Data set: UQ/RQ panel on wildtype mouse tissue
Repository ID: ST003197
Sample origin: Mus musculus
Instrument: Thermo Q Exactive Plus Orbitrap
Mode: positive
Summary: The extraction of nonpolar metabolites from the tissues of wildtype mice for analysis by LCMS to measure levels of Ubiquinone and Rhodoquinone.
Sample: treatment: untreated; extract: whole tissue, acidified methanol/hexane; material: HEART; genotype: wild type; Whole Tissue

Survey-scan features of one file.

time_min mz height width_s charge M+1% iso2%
7.35 693.460 1.9e4 5 - - -
7.35 643.367 1.9e4 7 - - -
7.35 914.738 1.8e4 13 - - -
7.35 791.542 1.8e4 10 - - -
7.35 955.780 1.6e4 7 - - -
7.35 810.563 1.6e4 12 - - -
7.35 975.765 1.6e4 15 1 70 -
7.35 707.482 1.5e4 26 - - -
7.35 943.734 1.4e4 4 - - -
7.35 727.468 1.3e4 6 - - -
7.35 992.750 1.3e4 8 - - -
7.35 947.745 1.3e4 9 - - -
7.35 705.502 1.3e4 22 - - -
7.35 710.508 1.2e4 9 - - -
7.36 605.536 1.8e4 13 - - -
7.36 915.716 1.5e4 6 - - -
7.36 721.496 1.4e4 17 - - -
7.36 814.647 1.3e4 13 - - -
7.37 704.516 1.5e4 78 - - -
7.37 954.776 1.4e4 7 - - -
7.37 750.522 1.2e4 10 - - -
7.38 686.402 2.8e4 7 - - -
7.38 649.442 1.9e4 26 - - -
7.38 942.763 1.8e4 14 2 59 -
7.38 918.713 1.7e4 7 - - -
7.38 813.623 1.2e4 14 - - -
7.38 793.561 1.2e4 3 - - -
7.39 753.516 1.5e4 19 - - -
7.39 943.751 1.3e4 4 - - -
7.40 965.726 1.8e4 23 - - -
7.42 639.416 1.5e4 22 - - -
7.42 942.275 1.5e4 10 - - -
7.43 651.452 2.3e4 22 - - -
7.43 652.447 2.3e4 22 - - -
7.43 653.453 1.8e4 17 - - -
7.43 966.738 1.7e4 17 - - -
7.44 941.743 2.0e4 11 - - -
7.44 635.464 1.7e4 58 - - -
7.44 929.263 1.6e4 7 2 134 -
7.44 792.577 1.3e4 10 - - -
7.45 905.637 1.6e4 5 1 54 -
7.45 846.625 1.4e4 4 - - -
7.45 863.624 1.4e4 3 - - -
7.45 648.468 1.2e4 53 - - -
7.46 915.707 1.8e4 10 - - -
7.46 967.718 1.6e4 6 1 36 -
7.46 887.703 1.4e4 5 - - -
7.46 840.676 1.3e4 5 - - -
7.46 943.724 1.2e4 3 - - -
7.46 888.747 1.2e4 6 - - -
7.46 786.595 1.1e4 9 - - -
7.46 689.519 1.1e4 47 - - -
7.47 916.756 1.9e4 7 2 56 -
7.47 661.495 1.2e4 9 - - -
7.48 933.694 1.9e4 3 - - -
7.48 640.591 1.4e4 14 - - -
7.48 686.542 1.4e4 47 - - -
7.52 605.423 1.8e4 9 - - -
7.53 621.432 2.4e4 14 1 39 -
7.53 884.672 2.2e4 4 - - -
7.53 863.615 2.0e4 20 - - -
7.53 614.490 1.8e4 28 - - -
7.53 658.510 1.5e4 3 - - -
7.53 787.597 1.3e4 12 - - -
7.53 667.469 1.3e4 3 - - -
7.53 687.390 1.1e4 6 - - -
7.54 905.626 2.4e4 23 - - -
7.54 677.476 2.1e4 6 - - -
7.54 858.667 2.0e4 9 - - -
7.54 931.686 1.8e4 46 - - -
7.54 916.257 1.7e4 9 - - -
7.54 928.724 1.6e4 4 - - -
7.54 666.463 1.6e4 37 - - -
7.54 705.509 1.1e4 15 - - -
7.54 840.658 1.1e4 4 - - -
7.55 879.627 1.7e4 6 - - -
7.55 767.531 1.3e4 22 - - -
7.55 929.747 1.3e4 5 - - -
7.55 747.531 1.1e4 7 - - -
7.57 832.641 1.2e4 11 - - -
7.57 888.752 1.1e4 4 - - -
7.59 686.394 2.2e4 12 - - -
7.59 605.416 2.1e4 35 - - -
7.59 640.587 1.7e4 5 - - -
7.59 892.699 1.5e4 19 - - -
7.59 667.464 1.3e4 23 - - -
7.59 820.602 1.2e4 38 - - -
7.60 841.669 1.6e4 4 - - -
7.61 889.649 1.5e4 5 - - -
7.61 801.594 1.3e4 8 - - -
7.61 617.470 1.1e4 26 - - -
7.62 788.610 1.5e4 35 - - -
7.62 927.715 1.4e4 7 - - -
7.62 757.462 1.2e4 4 - - -
7.63 917.706 2.6e4 26 - - -
7.63 941.720 2.1e4 7 - - -
7.63 943.720 1.5e4 11 - - -
7.63 799.583 1.3e4 17 - - -
7.63 836.586 1.2e4 17 - - -
7.64 737.548 2.4e4 24 - - -
7.64 915.708 2.0e4 9 - - -
7.64 661.505 1.5e4 6 - - -
7.64 785.586 1.2e4 18 1 79 -
7.65 600.472 2.2e4 219 - - -
7.65 945.730 1.3e4 12 - - -
7.68 669.624 2.2e4 29 1 24 -
7.69 647.475 1.5e4 19 - - -
7.69 639.616 1.3e4 36 - - -
7.69 840.667 1.3e4 18 - - -
7.69 926.708 1.1e4 2 - - -
7.69 839.658 1.1e4 8 - - -
7.70 880.604 1.5e4 13 - - -
7.71 677.470 1.8e4 17 - - -
7.72 621.438 2.7e4 25 - - -
7.72 649.440 1.8e4 20 1 56 -
7.72 928.710 1.5e4 20 - - -
7.72 929.711 1.4e4 12 - - -
7.72 951.685 1.4e4 13 - - -
7.72 864.629 1.3e4 13 - - -
7.72 701.413 1.1e4 40 - - -
7.73 924.771 2.6e4 21 - - -
7.73 666.641 2.5e4 31 1 53 -
7.73 872.734 2.1e4 5 - - -
7.73 914.733 2.0e4 28 - - -
7.73 949.651 1.8e4 10 - - -
7.73 791.546 1.7e4 18 - - -
7.73 887.711 1.6e4 8 - - -
7.73 841.680 1.6e4 6 - - -
7.73 619.428 1.5e4 29 - - -
7.73 801.605 1.5e4 3 - - -
7.73 774.582 1.3e4 115 - - -
7.73 967.680 1.2e4 28 - - -
7.73 702.541 1.1e4 4 - - -
7.73 818.475 1.1e4 29 - - -
7.76 938.734 2.5e4 25 - - -
7.76 697.656 1.7e4 32 - - -
7.76 813.612 1.5e4 11 - - -
7.76 691.490 1.1e4 7 - - -
7.76 815.649 1.1e4 7 - - -
7.77 751.524 1.4e4 59 - - -
7.77 793.572 1.1e4 16 - - -
7.77 767.528 1.1e4 17 - - -
7.78 640.592 2.1e4 49 - - -
7.78 792.575 1.2e4 10 - - -
7.79 707.480 1.2e4 25 - - -
7.80 638.607 2.6e4 53 - - -
7.80 870.718 2.2e4 19 - - -
7.80 841.690 1.4e4 2 - - -
7.81 908.666 2.0e4 12 - - -
7.81 889.665 1.7e4 10 - - -
7.81 705.500 1.3e4 4 - - -
7.81 836.574 1.2e4 4 - - -
7.81 944.717 1.2e4 8 - - -
7.81 881.643 1.2e4 9 - - -
7.81 716.559 1.2e4 5 - - -
7.82 647.471 1.4e4 10 - - -
7.82 645.498 1.3e4 9 - - -
7.88 710.514 1.4e4 45 - - -
7.89 681.489 2.7e4 35 1 31 -
7.89 792.588 1.2e4 6 - - -
7.90 886.703 2.4e4 52 - - -
7.90 941.730 1.6e4 11 - - -
7.90 882.662 1.3e4 6 - - -
7.90 929.692 1.2e4 5 - - -
7.92 799.572 1.1e4 5 - - -
7.94 686.408 2.7e4 9 - - -
7.94 934.702 2.2e4 25 - - -
7.94 918.706 2.1e4 10 - - -
7.94 886.716 2.1e4 4 1 88 -
7.94 861.607 1.9e4 15 - - -
7.94 858.671 1.8e4 15 - - -
7.94 814.647 1.8e4 12 - - -
7.94 928.718 1.4e4 7 - - -
7.94 857.661 1.4e4 20 - - -
7.94 757.464 1.2e4 20 - - -
7.94 944.719 1.2e4 6 - - -
7.94 818.459 1.2e4 15 - - -
7.94 906.655 1.1e4 7 - - -
7.95 924.777 2.1e4 6 - - -
7.95 791.546 1.8e4 15 - - -
7.95 865.672 1.7e4 18 - - -
7.96 863.612 1.6e4 10 - - -
7.96 882.653 1.5e4 5 - - -
7.96 801.604 1.4e4 11 - - -
7.96 727.462 1.4e4 30 - - -
7.97 753.512 1.2e4 12 - - -
7.97 701.414 1.1e4 12 - - -
7.98 614.490 2.2e4 16 - - -
7.98 865.682 1.6e4 5 - - -
7.98 837.588 1.3e4 23 - - -
7.98 750.522 1.2e4 5 - - -
7.98 659.516 1.1e4 21 - - -
7.99 619.431 1.6e4 2 - - -
8.01 915.707 2.1e4 13 - - -
8.01 941.717 1.7e4 2 - - -
8.01 889.660 1.6e4 13 - - -
8.01 951.778 1.2e4 2 - - -
8.01 863.617 1.7e4 3 1 58 -
8.01 927.707 1.7e4 20 - - -
8.01 914.743 1.6e4 7 - - -
8.01 787.595 1.4e4 19 - - -
8.01 639.410 1.2e4 11 - - -
8.01 661.501 1.2e4 7 - - -
8.01 862.607 1.2e4 5 - - -
8.01 748.549 1.1e4 13 - - -
8.01 621.432 2.2e4 8 - - -
8.01 881.631 1.5e4 9 - - -
8.01 931.678 1.5e4 1 - - -
8.01 813.614 1.3e4 11 - - -
8.01 649.447 1.7e4 5 - - -
8.01 841.684 1.5e4 5 - - -
8.01 633.451 1.2e4 9 - - -
8.01 735.524 1.1e4 3 - - -
8.02 872.727 1.5e4 4 - - -
8.02 737.553 2.3e4 17 - - -
8.02 610.609 2.1e4 1 - - -
8.03 686.398 2.7e4 4 - - -
8.03 918.715 1.5e4 1 - - -
8.03 686.543 1.3e4 12 - - -
8.03 793.574 1.2e4 3 - - -
8.03 677.475 1.7e4 10 - - -
8.03 788.610 1.6e4 5 - - -
8.03 810.550 1.4e4 3 - - -
8.03 721.492 1.3e4 2 - - -
8.03 953.760 1.2e4 2 - - -
8.03 817.446 2.0e4 2 - - -
8.03 882.670 1.3e4 2 - - -
8.03 649.444 2.0e4 3 - - -
8.03 941.725 1.5e4 3 - - -
8.03 929.716 1.4e4 2 - - -
8.03 661.494 1.1e4 1 - - -
8.04 914.727 1.4e4 2 - - -
8.04 871.727 2.6e4 7 - - -
8.04 791.554 1.7e4 2 - - -
8.04 927.189 1.3e4 4 - - -
8.04 899.725 1.6e4 2 - - -
8.04 645.500 1.3e4 4 - - -
8.04 864.641 1.1e4 1 - - -
8.04 906.847 1.1e4 6 - - -
8.04 796.542 1.1e4 2 - - -
8.05 642.512 1.7e4 56 - - -
8.05 702.536 1.5e4 33 - - -
8.05 661.506 1.4e4 1 - - -
8.05 633.458 1.4e4 2 - - -
8.05 721.499 1.3e4 4 - - -
8.05 723.508 1.7e4 69 - - -
8.05 706.505 1.4e4 6 - - -
8.05 629.501 1.1e4 7 - - -
8.05 693.472 1.6e4 5 1 44 -
8.05 705.505 1.6e4 16 - - -
8.05 727.461 1.4e4 3 - - -
8.05 751.521 1.2e4 4 - - -
8.05 621.437 2.4e4 6 - - -
8.05 617.468 1.1e4 3 - - -
8.06 935.703 2.1e4 2 - - -
8.06 905.641 1.9e4 2 - - -
8.06 948.283 1.4e4 13 - - -
8.06 881.628 1.4e4 1 - - -
8.06 647.473 1.7e4 3 1 61 -
8.06 841.677 1.5e4 2 - - -
8.07 610.597 2.6e4 5 - - -
8.07 905.625 2.4e4 3 - - -
8.07 858.666 1.7e4 4 - - -
8.07 887.708 1.7e4 7 - - -
8.07 931.685 1.6e4 3 - - -
8.07 943.721 1.5e4 10 - - -
8.07 619.428 1.5e4 3 - - -
8.07 918.710 1.5e4 4 - - -
8.07 820.603 1.2e4 3 - - -
8.07 902.696 1.1e4 2 - - -
8.07 723.512 1.5e4 2 - - -
8.07 792.577 1.4e4 10 - - -
8.07 704.516 1.3e4 51 - - -
8.07 750.529 1.2e4 3 - - -
8.07 910.262 2.6e4 12 - - -
8.07 737.556 2.3e4 2 - - -
8.07 610.610 2.1e4 2 - - -
8.07 605.425 1.8e4 1 - - -
8.07 924.766 1.5e4 2 - - -
8.07 699.400 1.4e4 2 - - -
8.07 872.732 1.3e4 2 - - -
8.07 744.583 1.2e4 5 - - -
8.08 686.405 2.3e4 2 - - -
8.08 927.732 1.8e4 2 - - -
8.08 863.614 1.8e4 2 - - -
8.08 677.484 1.6e4 2 - - -
8.08 865.672 1.3e4 2 - - -
8.08 706.500 1.8e4 7 - - -
8.08 801.598 1.4e4 9 - - -
8.08 747.535 1.3e4 4 - - -
8.08 647.465 1.5e4 2 - - -
8.08 730.563 1.4e4 115 - - -
8.08 949.284 1.2e4 7 - - -
8.08 811.563 1.1e4 5 - - -
8.09 880.607 1.5e4 1 - - -
8.09 977.792 1.2e4 3 - - -
8.09 686.393 2.6e4 3 - - -
8.09 881.645 2.0e4 2 - - -
8.09 707.490 1.8e4 12 - - -
8.09 865.678 1.4e4 5 - - -
8.09 757.466 1.2e4 3 - - -
8.09 845.612 1.2e4 3 - - -
8.09 631.552 2.7e4 15 - - -
8.09 927.756 2.2e4 2 - - -
8.09 775.574 1.8e4 11 - - -
8.09 934.696 1.7e4 2 - - -
8.09 814.643 1.3e4 3 - - -
8.09 743.435 1.2e4 3 - - -
8.09 847.626 1.1e4 7 - - -
8.09 799.584 1.1e4 2 - - -
8.10 952.796 2.9e4 10 - - -
8.10 793.573 1.5e4 1 - - -
8.10 936.811 2.1e4 4 - - -
8.10 605.418 1.7e4 2 - - -
8.10 723.502 1.5e4 3 - - -
8.10 650.443 1.1e4 4 - - -
8.10 910.695 2.0e4 1 - - -
8.10 605.526 1.6e4 2 - - -
8.11 817.471 2.1e4 5 - - -
8.11 899.747 1.6e4 2 - - -
8.11 801.594 1.2e4 2 - - -
8.11 792.569 1.2e4 2 - - -
8.11 929.189 1.8e4 8 - - -
8.11 841.681 1.6e4 4 - - -
8.11 872.726 1.2e4 4 - - -
8.11 862.603 1.2e4 5 - - -
8.11 813.611 1.1e4 1 - - -
8.11 928.718 1.7e4 7 - - -
8.11 813.626 1.2e4 1 - - -
8.11 767.532 1.2e4 1 - - -
8.12 632.555 1.1e4 10 - - -
8.12 950.282 1.2e4 9 - - -
8.12 737.553 2.1e4 2 - - -
8.12 911.258 1.1e4 14 - - -
8.12 930.866 1.8e4 5 - - -
8.12 793.589 1.2e4 1 - - -
8.12 949.284 1.2e4 5 - - -
8.13 941.718 1.4e4 1 - - -
8.13 905.836 1.3e4 2 - - -
8.13 605.427 2.1e4 3 - - -
8.13 918.703 1.7e4 2 - - -
8.13 693.470 1.6e4 2 - - -
8.13 866.689 1.6e4 9 - - -
8.13 683.437 1.5e4 18 - - -
8.13 830.632 1.2e4 2 - - -
8.13 731.548 1.1e4 5 - - -
8.13 686.403 2.8e4 2 - - -
8.13 927.188 1.9e4 9 1 85 -
8.13 915.711 1.8e4 2 - - -
8.13 858.665 1.8e4 3 - - -
8.13 949.660 1.7e4 7 - - -
8.13 857.663 1.7e4 6 - - -
8.13 639.411 1.5e4 3 - - -
8.13 707.491 1.4e4 8 - - -
8.13 813.612 1.3e4 3 - - -
8.13 856.656 1.3e4 3 - - -
8.13 787.595 1.2e4 7 - - -
8.13 799.596 1.2e4 2 - - -
8.13 749.537 1.1e4 11 - - -
8.13 710.503 1.1e4 2 - - -
8.13 788.897 1.1e4 8 - - -
8.13 879.604 2.7e4 32 1 57 -
8.13 934.711 2.2e4 3 - - -
8.13 881.648 2.2e4 1 - - -
8.13 905.647 2.1e4 3 1 63 -
8.13 605.418 2.0e4 2 1 44 -
8.13 819.598 2.0e4 23 1 57 -
8.13 882.657 1.9e4 6 - - -
8.13 801.606 1.9e4 1 - - -
8.13 936.717 1.6e4 2 - - -
8.13 836.576 1.5e4 3 - - -
8.13 760.582 1.4e4 4 - - -
8.13 732.549 1.4e4 8 - - -
8.13 902.678 1.3e4 1 - - -
8.13 945.733 1.2e4 3 - - -
8.13 714.445 1.1e4 3 - - -
8.14 935.810 2.5e4 1 - - -
8.14 861.607 2.0e4 8 - - -
8.14 791.546 1.9e4 6 - - -
8.14 832.642 1.2e4 30 - - -
8.14 813.626 1.2e4 2 - - -
8.14 631.553 2.8e4 14 - - -
8.14 871.725 2.6e4 4 - - -
8.14 649.441 2.0e4 3 1 40 -
8.14 924.775 1.9e4 6 - - -
8.14 801.594 1.3e4 2 - - -
8.14 814.659 1.3e4 2 - - -
8.14 837.593 1.2e4 8 - - -
8.14 633.456 1.4e4 3 - - -
8.15 934.694 1.5e4 1 - - -
8.15 953.792 1.7e4 2 - - -
8.15 862.614 1.2e4 1 - - -
8.15 793.573 1.1e4 3 - - -
8.15 958.285 1.1e4 4 - - -
8.15 605.536 2.2e4 3 - - -
8.15 666.640 1.6e4 5 - - -
8.15 914.745 1.4e4 1 - - -
8.15 767.527 1.3e4 1 - - -
8.15 928.741 1.9e4 3 - - -
8.15 791.554 1.6e4 2 - - -
